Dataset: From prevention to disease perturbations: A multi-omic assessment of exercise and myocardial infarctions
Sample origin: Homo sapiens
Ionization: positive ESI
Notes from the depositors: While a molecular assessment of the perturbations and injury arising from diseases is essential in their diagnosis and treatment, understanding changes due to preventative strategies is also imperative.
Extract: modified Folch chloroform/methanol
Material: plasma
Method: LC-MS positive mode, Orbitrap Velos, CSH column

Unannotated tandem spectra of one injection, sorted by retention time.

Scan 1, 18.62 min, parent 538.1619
(147.066) 33
(149.045) 51
(149.062) 9
(150.044) 7
(151.041) 14
(221.084) 14
(223.067) 11
(281.051) 87
(282.051) 41
(283.048) 100
(299.061) 35
(300.062) 18
(301.059) 43
(326.965) 7
(328.964) 16
(341.018) 9
(343.015) 19
(346.974) 15
(361.026) 9
(415.036) 11
(416.037) 13
(417.035) 73

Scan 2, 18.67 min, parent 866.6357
(281.004) 7
(355.024) 50
(356.031) 26
(357.020) 37
(371.076) 8
(373.116) 7
(429.097) 11
(430.134) 6
(431.060) 12
(445.043) 9
(446.063) 7
(447.089) 9
(503.070) 9
(504.081) 8
(505.060) 17
(579.126) 14
(781.574) 6
(808.645) 9
(815.572) 7
(816.526) 22
(817.187) 100
(831.101) 33

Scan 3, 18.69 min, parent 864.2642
(147.065) 6
(149.045) 14
(184.067) 6
(207.033) 8
(221.084) 7
(223.062) 9
(225.043) 8
(237.079) 66
(266.999) 22
(281.051) 44
(285.009) 25
(299.062) 17
(311.096) 5
(341.017) 53
(355.070) 100
(359.028) 20
(415.039) 6
(429.088) 9

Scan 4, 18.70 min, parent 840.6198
(478.383) 33
(502.369) 67
(575.550) 7
(584.314) 28
(780.594) 80
(781.705) 11
(782.594) 100

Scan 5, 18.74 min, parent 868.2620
(355.129) 24
(356.092) 20
(357.036) 41
(358.056) 16
(359.094) 13
(371.144) 5
(373.053) 9
(429.095) 6
(431.104) 6
(433.165) 6
(446.171) 4
(447.092) 10
(448.186) 5
(505.070) 14
(506.060) 7
(507.197) 8
(578.973) 8
(579.992) 5
(581.147) 8
(817.543) 6
(819.135) 100
(833.206) 30

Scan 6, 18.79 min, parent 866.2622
(281.152) 8
(341.058) 7
(355.076) 46
(356.176) 25
(357.169) 36
(371.188) 9
(372.306) 5
(373.133) 10
(429.164) 9
(431.123) 7
(445.124) 9
(446.180) 5
(447.206) 13
(503.193) 8
(504.242) 11
(505.217) 17
(521.195) 5
(579.223) 13
(816.069) 12
(817.161) 100
(830.382) 6
(831.277) 26

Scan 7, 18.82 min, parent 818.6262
(183.973) 100
(635.326) 5
(759.413) 20
(760.586) 72
(780.556) 86
(781.610) 10
(801.633) 4

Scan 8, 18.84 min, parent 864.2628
(149.045) 8
(223.064) 15
(237.079) 72
(266.998) 22
(278.269) 6
(281.051) 43
(285.009) 28
(287.284) 5
(299.062) 19
(341.017) 46
(355.069) 100
(359.029) 29
(389.170) 5
(415.033) 7
(429.086) 7
(431.133) 6
(549.425) 6
(582.861) 6
(606.205) 5
(656.660) 6
(669.778) 6
(835.139) 6

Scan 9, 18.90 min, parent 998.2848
(147.065) 9
(149.045) 16
(207.032) 7
(221.084) 9
(223.064) 10
(225.043) 10
(266.999) 32
(281.051) 45
(285.009) 33
(299.061) 21
(326.966) 5
(341.017) 62
(355.069) 100
(359.028) 26
(415.037) 6
(429.088) 11

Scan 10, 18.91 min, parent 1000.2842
(267.005) 6
(281.025) 17
(282.066) 6
(341.018) 11
(355.073) 28
(356.076) 14
(357.040) 13
(371.099) 14
(372.076) 8
(373.164) 7
(429.065) 40
(430.087) 27
(431.085) 24
(445.159) 10
(446.139) 7
(447.146) 6
(503.071) 30
(504.122) 24
(505.170) 23
(521.161) 5
(964.156) 32
(965.215) 100

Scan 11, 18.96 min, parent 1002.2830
(281.037) 11
(282.055) 9
(283.067) 14
(355.061) 15
(356.168) 13
(357.083) 21
(358.164) 9
(373.146) 13
(429.081) 21
(430.067) 18
(431.096) 35
(432.093) 16
(433.092) 12
(446.105) 9
(503.224) 14
(504.149) 15
(505.103) 33
(506.142) 19
(507.063) 13
(965.427) 11
(966.520) 47
(967.298) 100

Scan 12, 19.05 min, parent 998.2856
(147.065) 10
(149.045) 19
(207.032) 9
(221.084) 9
(223.064) 11
(225.043) 12
(266.999) 32
(281.051) 48
(285.009) 36
(299.061) 16
(341.017) 67
(355.070) 100
(359.029) 31
(371.100) 5
(415.036) 7
(429.087) 14

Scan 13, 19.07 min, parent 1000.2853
(281.095) 18
(281.947) 9
(283.063) 5
(340.999) 9
(355.035) 26
(356.087) 14
(357.128) 13
(371.105) 18
(372.073) 7
(373.128) 6
(429.052) 33
(430.145) 19
(431.151) 23
(445.234) 8
(446.245) 4
(447.164) 5
(503.054) 27
(504.111) 25
(505.122) 31
(948.971) 5
(963.505) 9
(965.037) 100

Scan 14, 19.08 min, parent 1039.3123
(504.296) 37
(779.517) 31
(780.571) 64
(781.628) 51
(784.673) 100
(806.776) 77
(809.754) 28
(830.519) 33
(875.925) 34
(892.529) 28
(919.809) 40
(942.209) 40
(956.835) 27
(963.824) 38
(969.770) 53
(978.699) 27
(981.537) 39
(985.930) 70
(994.619) 53
(995.598) 48
(1007.276) 27
(1021.159) 31

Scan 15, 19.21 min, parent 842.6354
(146.982) 48
(166.185) 6
(184.073) 97
(229.970) 6
(502.328) 37
(504.342) 18
(511.313) 7
(582.496) 6
(637.519) 15
(659.502) 100
(668.255) 6
(760.484) 15
(783.500) 12

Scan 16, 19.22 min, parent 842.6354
(502.335) 7
(659.549) 19
(760.608) 7
(783.515) 100
(784.641) 56
(806.664) 13
(807.631) 13
(842.632) 9

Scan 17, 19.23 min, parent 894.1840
(757.017) 10
(845.055) 34
(859.101) 100
(860.984) 15
(877.032) 37

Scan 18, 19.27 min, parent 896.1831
(147.066) 44
(149.045) 67
(184.069) 10
(207.033) 10
(221.084) 28
(281.051) 12
(298.149) 8
(343.008) 8
(400.990) 8
(460.951) 10
(462.950) 14
(534.965) 11
(535.974) 14
(536.968) 40
(548.215) 10
(594.942) 13
(595.938) 19
(596.933) 40
(668.960) 12
(669.955) 13
(670.952) 100
(775.789) 7

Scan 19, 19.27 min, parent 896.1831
(759.027) 8
(847.034) 34
(861.100) 100
(863.141) 13
(879.079) 52

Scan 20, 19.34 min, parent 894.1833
(757.010) 5
(771.053) 30
(787.018) 47
(808.568) 5
(845.034) 23
(859.046) 46
(861.104) 9
(876.175) 24
(877.137) 100

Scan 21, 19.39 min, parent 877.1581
(478.397) 30
(479.405) 13
(504.410) 11
(528.299) 33
(529.283) 8
(534.984) 10
(577.758) 9
(682.986) 11
(756.943) 17
(771.124) 70
(787.138) 35
(788.866) 22
(794.664) 100
(795.623) 34
(806.688) 14
(808.676) 16
(840.570) 80
(841.600) 53
(845.127) 27
(859.158) 50
(859.907) 25
(861.115) 12

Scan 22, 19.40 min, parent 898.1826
(642.300) 4
(774.130) 6
(775.061) 24
(789.144) 7
(790.186) 8
(791.051) 37
(838.485) 15
(848.927) 11
(863.185) 12
(879.611) 8
(881.017) 100

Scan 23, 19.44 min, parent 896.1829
(772.180) 5
(773.065) 42
(787.109) 7
(788.125) 10
(789.082) 59
(847.104) 13
(861.074) 15
(863.218) 4
(877.701) 11
(878.533) 25
(879.134) 100
(879.892) 6

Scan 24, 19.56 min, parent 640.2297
(237.070) 100
(311.119) 14
(355.096) 4
(371.089) 14
(385.123) 6

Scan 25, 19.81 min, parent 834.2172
(146.982) 48
(184.073) 57
(628.537) 20
(649.514) 14
(650.519) 100
(651.460) 7
(774.512) 38

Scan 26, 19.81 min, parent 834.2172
(184.036) 17
(650.527) 17
(651.464) 7
(773.754) 13
(774.503) 100
(775.487) 28
(817.051) 9

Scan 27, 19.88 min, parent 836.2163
(184.072) 39
(507.142) 5
(699.110) 9
(713.166) 13
(729.180) 17
(745.225) 5
(775.520) 5
(776.574) 32
(777.626) 10
(787.300) 18
(801.200) 9
(803.153) 15
(817.698) 7
(819.125) 100

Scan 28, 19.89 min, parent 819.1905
(146.982) 14
(184.073) 100
(613.545) 5
(634.523) 5
(635.528) 18
(759.520) 22

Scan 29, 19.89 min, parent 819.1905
(184.054) 14
(713.124) 10
(758.596) 11
(759.588) 100
(760.566) 18

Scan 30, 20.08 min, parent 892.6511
(550.534) 5
(756.530) 5
(760.738) 6
(761.645) 16
(832.589) 10
(833.526) 18
(834.586) 100
(874.682) 13

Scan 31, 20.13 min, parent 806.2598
(237.079) 100
(238.080) 28
(239.076) 25
(311.098) 6

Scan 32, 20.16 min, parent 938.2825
(147.066) 7
(149.045) 15
(207.032) 6
(221.084) 10
(223.064) 13
(225.043) 10
(237.079) 70
(266.999) 28
(281.051) 38
(285.010) 26
(299.061) 17
(341.017) 63
(355.070) 100
(359.028) 26
(371.102) 5
(415.037) 6
(429.089) 14

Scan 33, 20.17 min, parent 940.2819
(147.066) 10
(149.045) 22
(221.084) 13
(223.064) 14
(225.044) 12
(237.079) 93
(238.080) 20
(239.076) 17
(266.999) 37
(281.051) 39
(282.051) 13
(285.009) 34
(286.009) 11
(299.062) 20
(341.017) 55
(342.017) 24
(343.014) 32
(355.069) 100
(356.070) 43
(357.067) 52
(359.029) 23
(361.023) 15

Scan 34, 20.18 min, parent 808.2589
(184.073) 26
(237.079) 100
(238.080) 44
(239.076) 62
(240.077) 14
(311.098) 5
(313.094) 5

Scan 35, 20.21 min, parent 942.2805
(283.091) 8
(343.067) 9
(355.058) 21
(356.087) 23
(357.011) 34
(357.977) 14
(359.073) 7
(371.048) 8
(372.120) 8
(373.146) 9
(429.070) 26
(430.065) 35
(431.057) 68
(432.046) 33
(433.014) 23
(447.132) 12
(505.184) 8
(655.068) 7
(891.308) 7
(892.540) 45
(893.200) 100
(907.227) 36

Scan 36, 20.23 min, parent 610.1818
(147.066) 7
(149.045) 13
(221.084) 35
(239.095) 6
(266.999) 16
(281.051) 24
(285.010) 18
(299.062) 10
(355.070) 100
(356.070) 5
(400.985) 17
(415.037) 11

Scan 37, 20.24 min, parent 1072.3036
(221.082) 4
(267.099) 5
(281.193) 16
(285.214) 6
(341.030) 17
(355.082) 66
(359.130) 6
(371.168) 6
(429.095) 15
(445.163) 9
(503.150) 25
(519.249) 5
(577.384) 9
(1036.028) 20
(1037.202) 100

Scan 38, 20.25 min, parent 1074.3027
(299.090) 5
(355.090) 26
(356.068) 8
(357.238) 6
(373.229) 6
(503.189) 17
(1038.219) 25
(1039.255) 100

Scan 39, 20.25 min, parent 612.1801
(147.066) 13
(149.045) 22
(221.084) 45
(222.085) 12
(223.081) 19
(239.095) 9
(266.999) 19
(267.999) 9
(268.996) 16
(281.051) 24
(282.051) 10
(283.048) 20
(285.010) 21
(286.010) 9
(287.007) 16
(299.062) 10
(301.059) 8
(355.070) 61
(356.070) 38
(357.068) 100
(402.982) 26
(417.035) 12

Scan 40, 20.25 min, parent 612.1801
(221.095) 5
(281.066) 5
(355.148) 67
(356.129) 52
(357.031) 100
(373.064) 6
(579.084) 9
(595.110) 4

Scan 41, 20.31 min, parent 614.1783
(147.065) 9
(149.045) 16
(221.084) 26
(222.084) 15
(223.080) 28
(266.999) 9
(268.996) 16
(281.051) 12
(282.051) 9
(283.048) 23
(287.006) 17
(301.058) 10
(355.070) 20
(356.070) 28
(357.067) 100
(358.067) 48
(359.065) 60
(402.981) 13
(403.981) 9
(404.980) 18
(417.033) 9
(419.031) 12

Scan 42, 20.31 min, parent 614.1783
(223.055) 5
(283.036) 5
(355.097) 17
(356.109) 28
(357.076) 100
(358.055) 48
(359.037) 68
(373.066) 6
(581.005) 13
(597.102) 7

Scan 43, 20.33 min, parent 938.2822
(147.065) 7
(149.045) 15
(207.032) 8
(221.084) 11
(223.063) 8
(225.043) 10
(237.079) 64
(266.999) 22
(281.051) 39
(285.010) 20
(299.062) 17
(311.095) 5
(341.018) 57
(355.070) 100
(359.028) 23
(415.038) 5
(429.087) 7

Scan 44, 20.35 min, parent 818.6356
(184.106) 12
(731.176) 6
(759.629) 14
(760.628) 100

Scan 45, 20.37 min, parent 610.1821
(147.066) 7
(149.045) 12
(221.084) 34
(239.095) 7
(266.999) 16
(281.051) 23
(285.009) 16
(299.062) 10
(355.070) 100
(400.985) 16
(415.037) 10

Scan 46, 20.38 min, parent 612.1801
(147.065) 9
(149.045) 16
(221.084) 37
(222.085) 10
(223.081) 17
(239.095) 8
(266.999) 13
(268.996) 10
(281.051) 21
(282.051) 7
(283.048) 17
(285.009) 15
(286.009) 7
(287.006) 10
(299.061) 8
(301.059) 8
(355.070) 63
(356.070) 37
(357.067) 100
(400.983) 7
(402.982) 21
(417.035) 13

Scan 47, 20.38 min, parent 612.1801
(283.135) 4
(355.118) 56
(356.119) 40
(357.072) 100
(373.105) 6
(579.134) 8
(595.115) 6

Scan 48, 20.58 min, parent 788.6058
(184.044) 100
(184.997) 24
(186.006) 8

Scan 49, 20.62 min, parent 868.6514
(100.084) 12
(146.982) 71
(266.065) 13
(274.728) 12
(304.702) 12
(306.103) 12
(422.060) 13
(459.078) 12
(502.329) 100
(504.347) 20
(506.359) 61
(526.329) 14
(584.321) 18
(603.532) 45
(625.513) 65
(627.518) 18
(685.546) 21
(694.740) 11
(749.504) 64
(789.378) 14
(808.577) 55
(810.606) 20

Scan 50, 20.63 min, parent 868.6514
(502.351) 22
(506.425) 11
(584.318) 12
(685.580) 5
(808.633) 81
(809.596) 30
(810.667) 100
(832.756) 5

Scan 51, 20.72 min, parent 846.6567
(183.990) 39
(758.146) 12
(787.588) 16
(788.699) 71
(808.627) 100
(809.746) 20
(817.029) 5

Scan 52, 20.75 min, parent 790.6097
(125.000) 4
(184.074) 100
(185.077) 42
(186.078) 44
(187.081) 9

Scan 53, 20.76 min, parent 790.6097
(184.054) 100
(185.046) 43
(186.043) 43
(187.084) 9

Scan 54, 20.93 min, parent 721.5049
(184.073) 100
(185.077) 21
(186.078) 10

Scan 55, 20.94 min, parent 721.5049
(184.065) 100
(185.016) 23
(186.116) 9
(575.505) 12
(596.634) 13
(597.577) 24
(598.652) 7
(663.464) 9

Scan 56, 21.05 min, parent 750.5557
(146.982) 22
(184.073) 100
(185.077) 22
(186.078) 8
(361.274) 6
(603.533) 7
(625.515) 6
(626.518) 7

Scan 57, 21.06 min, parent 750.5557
(184.040) 52
(185.039) 10
(361.243) 8
(364.210) 5
(390.263) 43
(392.179) 5
(603.543) 8
(608.598) 4
(609.547) 9
(625.530) 100
(626.531) 60
(706.594) 5
(707.528) 19
(732.648) 10

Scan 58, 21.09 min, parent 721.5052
(184.073) 100
(185.077) 23
(186.078) 11

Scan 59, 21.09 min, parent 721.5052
(184.018) 100
(185.055) 22
(186.103) 10
(663.519) 5
(721.513) 12

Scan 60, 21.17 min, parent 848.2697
(184.057) 23
(266.966) 12
(281.042) 20
(284.969) 5
(297.071) 9
(341.012) 29
(355.050) 67
(358.991) 5
(371.086) 100
(429.084) 40
(445.125) 80
(503.097) 11
(519.072) 25
(788.628) 8
(789.591) 6
